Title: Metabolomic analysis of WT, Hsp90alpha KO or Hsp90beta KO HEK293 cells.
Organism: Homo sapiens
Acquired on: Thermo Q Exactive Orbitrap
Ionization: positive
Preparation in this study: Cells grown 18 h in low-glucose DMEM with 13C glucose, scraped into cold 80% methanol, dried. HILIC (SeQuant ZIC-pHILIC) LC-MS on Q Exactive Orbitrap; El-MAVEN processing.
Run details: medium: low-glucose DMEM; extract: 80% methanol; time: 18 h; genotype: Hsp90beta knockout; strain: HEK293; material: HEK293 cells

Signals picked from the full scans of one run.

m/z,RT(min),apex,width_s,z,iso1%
486.088,12.01,4.9e4,11,-,-
275.052,12.01,4.8e4,16,-,-
121.069,12.01,4.2e4,18,-,-
99.412,12.01,4.0e4,7,-,-
313.163,12.01,3.8e4,8,-,-
450.431,12.01,3.4e4,8,-,-
194.032,12.03,3.4e5,13,-,-
122.995,12.03,1.2e5,13,-,-
867.131,12.03,1.2e5,13,1,34
951.167,12.03,1.1e5,7,-,-
405.067,12.03,1.1e5,12,-,-
856.137,12.03,8.2e4,8,-,-
259.048,12.03,7.1e4,11,-,-
359.096,12.03,6.9e4,16,-,-
645.105,12.03,6.6e4,8,-,-
241.038,12.03,6.2e4,12,-,-
133.074,12.03,5.9e4,14,-,-
740.133,12.03,4.2e4,7,-,-
99.413,12.03,4.2e4,10,-,-
169.097,12.03,4.1e4,41,-,-
152.021,12.03,3.7e4,10,-,-
265.043,12.05,1.4e5,25,1,31
246.909,12.05,7.0e4,17,-,-
167.045,12.05,6.0e4,11,-,-
94.053,12.05,5.9e4,36,-,-
387.090,12.05,5.0e4,10,-,-
173.128,12.05,4.5e4,46,-,-
156.113,12.05,4.1e4,58,-,-
367.077,12.05,4.0e4,12,-,-
190.107,12.07,1.3e5,51,-,-
212.059,12.07,1.3e5,16,-,-
330.059,12.07,6.2e4,12,-,-
847.629,12.07,6.2e4,5,-,-
473.139,12.07,6.0e4,13,-,-
234.098,12.07,4.3e4,86,-,-
826.188,12.07,3.5e4,7,-,-
850.107,12.09,2.9e5,13,1,26
235.092,12.09,2.4e5,17,-,-
644.089,12.09,2.0e5,14,-,-
416.117,12.09,1.4e5,12,-,-
205.155,12.09,9.4e4,14,-,-
855.123,12.09,7.6e4,12,-,-
174.160,12.09,7.4e4,328,-,-
642.082,12.09,6.4e4,12,-,-
155.081,12.09,5.1e4,120,-,-
126.066,12.09,5.0e4,333,-,-
446.128,12.09,4.8e4,12,-,-
212.066,12.09,4.6e4,22,-,-
424.133,12.09,4.5e4,5,-,-
138.066,12.09,4.1e4,364,-,-
79.352,12.09,4.1e4,7,-,-
237.196,12.09,4.1e4,339,-,-
146.154,12.09,3.5e4,11,-,-
74.584,12.09,3.0e4,8,-,-
211.974,12.09,2.9e4,11,-,-
172.152,12.11,4.9e4,357,-,-
308.057,12.11,4.2e4,10,-,-
332.043,12.11,3.1e4,8,-,-
431.046,12.13,3.3e5,19,-,-
615.153,12.13,2.0e5,17,1,26
618.164,12.13,9.2e4,17,-,-
175.144,12.13,8.7e4,17,-,-
152.082,12.13,5.1e4,354,-,-
302.117,12.13,4.4e4,13,-,-
128.143,12.13,4.4e4,330,-,-
113.071,12.13,4.3e4,327,-,-
167.048,12.13,4.1e4,6,-,-
185.165,12.13,3.9e4,7,-,-
212.015,12.13,3.2e4,7,-,-
127.050,12.13,3.2e4,6,-,-
484.276,12.15,1.3e5,16,1,27
645.090,12.15,5.0e4,7,-,-
643.084,12.15,4.2e4,7,-,-
117.066,12.15,4.0e4,69,-,-
70.065,12.15,3.0e4,12,-,-
293.097,12.17,2.6e5,16,-,-
631.135,12.17,1.6e5,13,1,27
247.094,12.17,1.3e5,8,-,-
202.071,12.17,7.5e4,25,-,-
620.171,12.17,5.3e4,13,-,-
546.109,12.17,4.9e4,5,-,-
244.093,12.17,4.7e4,16,-,-
373.321,12.17,4.2e4,47,-,-
170.081,12.17,3.3e4,73,-,-
619.125,12.19,2.4e5,14,1,11
415.122,12.19,2.3e5,7,-,-
630.131,12.19,1.9e5,14,-,-
432.050,12.19,1.8e5,18,-,-
824.140,12.19,1.5e5,10,1,66
830.157,12.19,8.6e4,11,-,-
112.050,12.19,8.2e4,29,-,-
628.124,12.19,7.6e4,13,1,46
421.142,12.19,5.3e4,6,-,-
288.065,12.19,5.2e4,7,-,-
177.059,12.19,4.6e4,13,-,-
187.108,12.19,3.3e4,69,-,-
135.101,12.19,3.2e4,18,-,-
391.147,12.21,3.6e5,14,1,10
335.073,12.21,3.2e5,13,-,-
249.054,12.21,2.6e5,10,-,-
611.098,12.21,2.4e5,14,1,59
616.115,12.21,1.7e5,13,1,46
158.045,12.21,1.4e5,25,-,-
711.082,12.21,1.3e5,12,-,-
616.044,12.21,1.3e5,11,-,-
408.107,12.21,1.2e5,14,-,-
310.019,12.21,1.1e5,10,-,-
332.001,12.21,1.1e5,7,-,-
385.127,12.21,1.0e5,14,-,-
636.151,12.21,7.6e4,13,-,-
306.075,12.21,5.9e4,18,-,-
618.122,12.21,5.5e4,14,-,-
185.092,12.21,5.0e4,341,-,-
373.136,12.21,5.0e4,14,-,-
621.061,12.21,4.7e4,10,-,-
841.105,12.21,4.5e4,7,-,-
526.013,12.21,4.4e4,7,-,-
447.066,12.21,3.8e4,7,-,-
855.065,12.21,3.7e4,5,-,-
220.118,12.21,3.5e4,68,-,-
140.070,12.21,3.5e4,31,-,-
444.078,12.21,3.3e4,6,-,-
152.047,12.21,3.2e4,12,-,-
367.116,12.21,3.1e4,8,-,-
296.097,12.21,2.8e4,10,-,-
454.109,12.21,2.7e4,6,-,-
207.097,12.23,3.3e5,12,-,-
209.103,12.23,2.6e5,12,-,-
150.086,12.23,2.4e5,11,-,-
252.064,12.23,1.3e5,8,-,-
450.018,12.23,1.1e5,18,-,-
174.086,12.23,1.1e5,11,-,-
208.100,12.23,9.4e4,11,-,-
189.086,12.23,9.3e4,12,-,-
194.103,12.23,8.2e4,10,-,-
127.039,12.23,7.1e4,12,-,-
220.473,12.23,5.2e4,8,-,-
402.101,12.23,5.1e4,8,-,-
636.090,12.23,4.2e4,17,-,-
286.021,12.23,3.5e4,18,-,-
176.092,12.23,3.4e4,42,-,-
251.185,12.23,3.3e4,330,-,-
290.145,12.23,3.2e4,8,-,-
297.084,12.23,3.2e4,6,-,-
714.091,12.23,2.8e4,6,-,-
176.031,12.23,2.8e4,11,-,-
424.042,12.23,2.8e4,8,-,-
143.072,12.25,3.0e5,12,-,-
630.070,12.25,1.9e5,13,1,19
712.085,12.25,1.0e5,11,-,-
529.919,12.25,9.0e4,21,-,-
513.099,12.25,7.7e4,8,-,-
191.093,12.25,6.9e4,12,-,-
709.075,12.25,5.2e4,10,-,-
635.087,12.25,5.1e4,15,-,-
455.035,12.25,3.1e4,16,-,-
199.108,12.25,2.7e4,321,-,-
221.077,12.27,3.9e5,15,1,10
144.982,12.27,2.6e5,39,-,-
233.042,12.27,2.4e5,13,-,-
422.035,12.27,2.3e5,18,-,-
245.056,12.27,1.1e5,51,-,-
427.052,12.27,8.1e4,17,-,-
150.055,12.27,3.6e4,86,-,-
149.023,12.27,3.4e4,69,-,-
465.182,12.27,3.0e4,6,-,-
250.093,12.27,2.7e4,15,-,-
405.009,12.29,1.3e5,18,-,-
349.054,12.29,6.5e4,15,-,-
292.102,12.29,6.2e4,13,-,-
684.255,12.29,6.0e4,17,-,-
410.026,12.29,4.7e4,16,-,-
274.092,12.29,4.0e4,12,-,-
238.059,12.29,3.8e4,13,-,-
236.043,12.31,9.9e4,16,-,-
605.895,12.31,9.7e4,24,-,-
354.071,12.31,9.2e4,15,-,-
347.023,12.31,4.4e4,22,-,-
263.027,12.31,3.7e4,26,-,-
269.976,12.31,3.0e4,22,-,-
151.061,12.31,2.8e4,314,-,-
536.165,12.31,2.7e4,21,-,-
394.127,12.33,1.9e5,16,1,15
507.918,12.33,1.6e5,23,-,-
294.938,12.33,1.6e5,22,-,-
409.941,12.33,1.6e5,21,-,-
311.964,12.33,1.3e5,26,-,-
146.980,12.33,1.3e5,46,-,-
213.987,12.33,9.9e4,25,-,-
588.868,12.33,8.0e4,20,-,-
801.848,12.33,6.7e4,21,-,-
215.157,12.33,6.6e4,354,-,-
316.961,12.33,5.7e4,32,-,-
899.825,12.33,5.6e4,13,-,-
173.056,12.33,4.9e4,12,-,-
426.991,12.33,4.2e4,12,-,-
351.061,12.33,4.1e4,17,-,-
341.003,12.33,3.9e4,17,-,-
127.050,12.33,3.9e4,74,-,-
127.058,12.33,3.1e4,15,-,-
98.984,12.35,3.2e5,21,-,-
116.011,12.35,2.6e5,27,-,-
392.914,12.35,1.7e5,24,-,-
137.046,12.35,1.1e5,24,-,-
490.891,12.35,1.0e5,23,-,-
170.012,12.35,9.1e4,13,-,-
253.069,12.35,6.0e4,18,-,-
212.029,12.35,4.7e4,9,-,-
231.026,12.35,4.7e4,17,-,-
638.927,12.35,4.2e4,21,-,-
98.060,12.35,3.8e4,26,-,-
319.161,12.35,3.6e4,20,-,-
135.048,12.35,3.5e4,21,-,-
686.845,12.35,3.4e4,25,-,-
300.983,12.35,3.3e4,31,-,-
141.102,12.35,2.7e4,50,-,-
311.100,12.37,2.7e4,6,-,-
703.871,12.39,6.8e4,22,-,-
653.785,12.39,4.3e4,23,-,-
357.933,12.41,7.7e4,42,-,-
401.060,12.41,6.1e4,15,-,-
114.055,12.41,5.4e4,354,-,-
258.025,12.41,3.9e4,22,-,-
120.056,12.41,3.6e4,93,-,-
213.015,12.41,3.3e4,12,-,-
148.034,12.43,2.1e5,16,-,-
195.977,12.43,6.2e4,35,-,-
329.075,12.43,5.0e4,15,-,-
202.107,12.43,4.8e4,32,-,-
400.900,12.43,4.7e4,32,-,-
248.053,12.43,3.1e4,16,-,-
578.775,12.43,3.0e4,30,-,-
324.059,12.45,1.6e5,33,-,-
373.911,12.45,9.0e4,50,-,-
573.820,12.45,5.3e4,21,-,-
149.037,12.45,4.4e4,15,-,-
169.133,12.45,3.7e4,324,-,-
336.894,12.47,3.2e5,31,-,-
414.884,12.47,1.2e5,47,-,-
300.084,12.47,6.8e4,16,-,-
233.059,12.47,4.8e4,21,-,-
418.864,12.47,2.7e4,15,-,-
200.032,12.49,1.4e5,15,-,-
551.901,12.49,4.6e4,27,-,-
658.741,12.49,4.3e4,30,-,-
531.864,12.49,4.3e4,36,-,-
218.032,12.49,4.1e4,21,-,-
497.024,12.49,4.0e4,19,-,-
492.008,12.51,1.3e5,18,-,-
451.166,12.51,7.1e4,19,-,-
182.081,12.51,3.5e4,53,-,-
434.886,12.51,2.9e4,27,-,-
248.043,12.51,2.8e4,19,-,-
243.026,12.54,3.0e5,20,1,7
203.150,12.54,2.3e5,24,-,-
266.073,12.54,1.2e5,16,-,-
260.053,12.54,1.1e5,16,-,-
441.110,12.54,9.0e4,16,-,-
151.070,12.54,8.0e4,19,-,-
269.072,12.54,4.0e4,16,-,-
246.036,12.54,3.0e4,20,-,-
263.052,12.54,2.9e4,10,-,-
353.920,12.56,1.3e5,35,-,-
262.139,12.56,5.6e4,17,-,-
290.145,12.56,5.1e4,16,-,-
102.124,12.56,3.8e4,82,-,-
208.072,12.56,3.5e4,14,-,-
145.049,12.56,3.1e4,14,-,-
283.019,12.58,1.4e5,22,-,-
484.169,12.58,2.8e4,14,-,-
278.063,12.60,7.8e4,22,-,-
115.048,12.60,6.3e4,14,-,-
514.836,12.60,3.9e4,31,-,-
206.066,12.60,3.0e4,30,-,-
184.066,12.62,4.0e4,30,-,-
126.022,12.64,8.6e4,55,-,-
213.025,12.64,3.2e4,15,-,-
410.122,12.66,3.3e5,15,1,16
322.070,12.66,5.6e4,31,-,-
439.842,12.66,2.9e4,34,-,-
284.083,12.68,1.4e5,24,-,-
460.824,12.68,1.4e5,32,-,-
244.077,12.68,6.7e4,26,-,-
333.086,12.68,4.8e4,52,-,-
184.065,12.68,4.0e4,50,-,-
560.949,12.68,3.6e4,18,-,-
355.091,12.68,3.5e4,24,-,-
267.057,12.70,3.4e5,16,-,-
289.039,12.70,2.6e5,22,-,-
261.037,12.70,1.5e5,22,-,-
128.071,12.70,1.3e5,369,-,-
430.861,12.70,1.1e5,48,-,-
323.078,12.70,4.7e4,31,-,-
528.838,12.72,4.5e4,48,-,-
265.056,12.74,1.6e5,24,-,-
145.097,12.74,7.9e4,42,-,-
414.896,12.74,6.8e4,40,-,-
121.069,12.74,3.3e4,56,-,-
142.948,12.76,3.2e5,33,-,-
342.117,12.76,3.9e4,13,-,-
276.047,12.76,3.5e4,14,-,-
202.144,12.76,2.7e4,21,-,-
183.975,12.79,9.5e4,31,-,-
320.053,12.79,6.5e4,15,-,-
226.029,12.79,6.1e4,13,-,-
244.039,12.79,3.9e4,15,-,-
280.060,12.81,1.1e5,15,-,-
218.943,12.81,7.5e4,39,-,-
409.138,12.81,5.3e4,14,-,-
278.054,12.81,5.0e4,15,-,-
224.022,12.81,4.1e4,13,-,-
275.043,12.81,3.7e4,13,-,-
318.046,12.81,3.5e4,15,-,-
279.057,12.81,2.8e4,13,-,-
358.876,12.83,6.3e4,44,-,-
373.154,12.83,4.2e4,15,-,-
295.061,12.83,2.9e4,14,-,-
206.055,12.85,9.4e4,28,-,-
277.050,12.85,7.5e4,16,-,-
338.901,12.85,5.8e4,28,-,-
234.077,12.85,4.9e4,26,-,-
377.166,12.85,4.6e4,14,-,-
161.993,12.85,3.5e4,34,-,-
290.063,12.85,3.1e4,14,-,-
298.071,12.85,2.9e4,13,-,-
240.925,12.87,1.6e5,30,-,-
416.872,12.87,1.3e5,30,-,-
426.090,12.87,8.2e4,15,-,-
427.095,12.87,6.0e4,19,-,-
304.032,12.87,5.4e4,24,-,-
391.182,12.87,4.9e4,15,-,-
317.043,12.87,4.6e4,16,-,-
120.966,12.87,3.1e4,40,-,-
273.037,12.89,2.8e5,13,1,11
330.073,12.89,2.2e5,25,-,-
313.029,12.89,1.5e5,13,-,-
291.047,12.89,1.4e5,13,-,-
482.996,12.89,9.6e4,16,1,18
262.907,12.89,7.7e4,24,-,-
311.074,12.89,5.8e4,20,-,-
502.029,12.89,4.7e4,15,-,-
380.112,12.89,4.3e4,13,-,-
308.076,12.89,3.8e4,15,-,-
438.855,12.89,3.6e4,23,-,-
436.879,12.89,3.4e4,26,-,-
158.922,12.89,3.1e4,29,-,-
506.043,12.89,2.9e4,11,-,-
308.072,12.89,2.7e4,52,-,-
509.994,12.89,2.7e4,10,-,-
488.013,12.91,3.6e4,14,-,-
100.039,12.91,2.8e4,64,-,-
394.091,12.93,1.3e5,13,-,-
310.113,12.95,4.0e5,15,1,15
500.023,12.95,2.7e5,16,1,24
88.039,12.95,1.3e5,11,-,-
505.039,12.95,1.2e5,15,-,-
388.030,12.95,1.0e5,11,-,-
229.980,12.95,6.4e4,10,-,-
503.891,12.95,4.1e4,10,-,-
327.957,12.95,3.8e4,9,-,-
503.033,12.95,3.3e4,15,-,-
525.873,12.95,3.1e4,9,-,-
360.883,12.95,2.9e4,19,-,-
211.008,12.97,1.1e5,10,-,-
315.130,12.97,7.0e4,15,-,-
504.978,12.97,6.4e4,15,-,-
298.122,12.97,6.3e4,18,-,-
371.024,12.97,5.4e4,9,-,-
338.115,12.97,5.1e4,10,-,-
393.047,12.97,2.9e4,13,-,-
205.155,13.00,4.8e4,19,-,-
343.040,13.00,3.3e4,18,-,-
309.165,13.02,1.2e5,17,-,-
360.140,13.02,6.0e4,15,-,-
171.005,13.02,4.1e4,9,-,-
481.154,13.02,3.0e4,8,-,-
159.076,13.02,2.7e4,51,-,-
351.067,13.02,2.7e4,18,-,-
440.143,13.04,1.3e5,20,-,-
185.128,13.04,9.0e4,20,-,-
459.172,13.04,7.4e4,11,-,-
437.133,13.04,6.3e4,20,-,-
192.987,13.04,3.3e4,5,-,-
311.090,13.04,2.8e4,42,-,-
693.011,13.06,7.2e4,10,-,-
359.139,13.06,6.3e4,12,-,-
315.185,13.06,4.2e4,15,-,-
551.967,13.06,2.9e4,5,-,-
369.249,13.08,3.9e5,23,1,21
535.003,13.08,1.4e5,10,-,-
303.047,13.08,1.1e5,24,-,-
294.128,13.08,6.4e4,14,-,-
314.100,13.08,4.8e4,14,-,-
408.106,13.08,4.6e4,17,-,-
532.996,13.08,4.0e4,12,-,-
823.904,13.08,3.7e4,6,-,-
346.124,13.08,3.4e4,11,-,-
839.880,13.08,3.0e4,5,-,-
605.979,13.10,2.8e5,27,1,14
725.925,13.10,1.6e5,29,1,25
